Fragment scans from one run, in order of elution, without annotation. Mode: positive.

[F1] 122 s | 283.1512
116.097  20
139.037  32
148.079  20
195.001  18
211.056  31
265.108  19
265.139  19
267.132  26
267.155  18
283.150  100

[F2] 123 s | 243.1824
99.050  30
102.092  100
111.044  24
155.111  28
196.104  30
203.058  25
205.041  30
225.109  44
227.127  25
243.185  30

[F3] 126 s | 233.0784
99.083  27
101.025  27
139.081  31
151.075  33
157.086  29
197.090  27
210.062  31
216.100  27
217.107  37
233.076  100

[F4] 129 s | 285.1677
99.046  20
173.047  17
209.078  19
210.063  24
251.121  18
253.091  18
267.155  26
268.129  17
269.137  22
285.165  100

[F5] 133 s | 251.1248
116.977  6
158.994  4
170.126  6
179.035  5
199.130  4
215.134  4
217.114  6
233.112  5
235.098  6
251.125  100

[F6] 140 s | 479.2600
163.064  11
167.066  17
240.096  13
241.139  17
251.093  18
251.126  100
263.086  14
281.128  13
317.129  11
477.505  11

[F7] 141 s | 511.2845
139.044  28
151.048  28
251.129  100
261.055  33
280.111  31
281.136  36
283.150  41
293.104  34
300.086  33
323.162  32

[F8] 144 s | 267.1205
99.045  8
159.122  8
191.115  8
209.115  12
210.117  9
216.850  8
221.858  8
227.076  9
249.113  12
267.122  100

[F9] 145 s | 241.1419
115.074  28
125.095  22
139.124  19
143.105  19
207.136  33
222.066  19
223.095  19
225.077  25
225.108  19
241.140  100

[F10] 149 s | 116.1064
99.004  17
116.107  100

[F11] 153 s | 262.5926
133.103  63
141.132  64
159.947  63
181.121  95
209.121  88
209.152  100
210.116  64
227.131  85
236.076  64
237.090  66

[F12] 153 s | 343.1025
137.027  29
138.992  35
145.051  27
181.048  100
182.082  27
195.118  29
237.145  29
253.139  29
317.132  29
341.190  43

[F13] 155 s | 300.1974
102.091  32
123.118  29
149.061  61
187.075  31
191.102  45
193.142  48
203.070  100
204.067  31
245.118  79
263.129  29

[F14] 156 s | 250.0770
98.976  25
133.049  32
148.077  31
169.158  25
193.070  30
203.050  34
204.996  26
217.023  26
228.101  26
250.081  100

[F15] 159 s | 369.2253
183.101  28
197.077  100
219.143  34
234.076  24
235.128  27
249.078  25
313.186  26
367.167  63
367.205  59
369.229  55

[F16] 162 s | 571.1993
181.049  100
182.052  14
187.069  14
199.058  17
267.157  13
307.088  14
325.162  26
343.100  23
392.127  13
553.185  15

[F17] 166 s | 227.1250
107.085  17
111.080  16
123.080  15
161.095  15
177.055  14
190.137  14
191.142  18
209.123  18
209.155  65
227.127  100

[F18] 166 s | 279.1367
139.035  76
143.112  83
144.119  80
148.094  90
186.068  83
202.174  73
204.056  100
219.064  73
225.143  93
243.152  76

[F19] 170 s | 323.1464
88.022  9
174.970  13
226.111  12
249.112  9
291.088  11
305.175  11
307.148  17
307.207  9
321.132  11
323.147  100

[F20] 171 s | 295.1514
125.060  43
139.081  27
188.083  22
193.051  22
211.077  24
237.091  84
241.096  22
251.102  26
261.128  69
279.137  100

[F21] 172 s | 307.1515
85.067  21
123.114  20
131.081  22
145.053  20
152.063  19
169.091  18
179.107  17
209.102  18
270.181  17
307.153  100

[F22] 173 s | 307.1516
127.047  18
133.056  15
152.068  16
157.061  14
175.081  16
183.100  14
207.139  14
223.129  14
263.134  19
307.152  100

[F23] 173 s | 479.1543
143.105  7
174.112  8
177.105  8
181.048  100
239.131  9
255.117  7
283.077  10
309.073  7
325.097  16
343.104  14

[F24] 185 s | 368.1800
153.094  12
191.143  24
209.152  37
211.099  15
218.128  30
236.139  100
237.098  14
353.191  13
366.163  16
368.183  31

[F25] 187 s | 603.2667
227.059  14
245.071  31
263.082  45
264.088  17
321.174  13
357.170  14
413.151  16
415.162  100
433.172  21
444.156  13

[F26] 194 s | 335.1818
99.044  23
113.058  23
125.057  24
125.095  28
147.062  27
203.067  24
255.072  25
268.087  23
281.091  23
335.184  100

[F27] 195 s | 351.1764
161.105  15
170.066  14
181.119  14
183.070  13
267.086  15
269.056  14
335.229  16
349.166  23
349.195  17
351.179  100

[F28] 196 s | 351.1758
135.009  21
141.097  18
165.091  19
236.092  20
295.156  21
307.246  23
333.157  18
335.241  20
349.217  28
351.177  100

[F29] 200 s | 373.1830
95.048  13
102.093  14
183.129  13
209.157  15
252.066  16
322.096  16
341.114  13
341.236  16
353.154  15
373.182  100

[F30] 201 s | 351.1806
109.029  13
113.068  14
157.099  13
207.138  16
231.133  14
249.046  14
293.173  13
299.211  12
349.197  24
351.185  100

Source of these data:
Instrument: maXis
Run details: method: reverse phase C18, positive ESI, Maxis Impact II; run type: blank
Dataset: Lululemon clothes study
MassIVE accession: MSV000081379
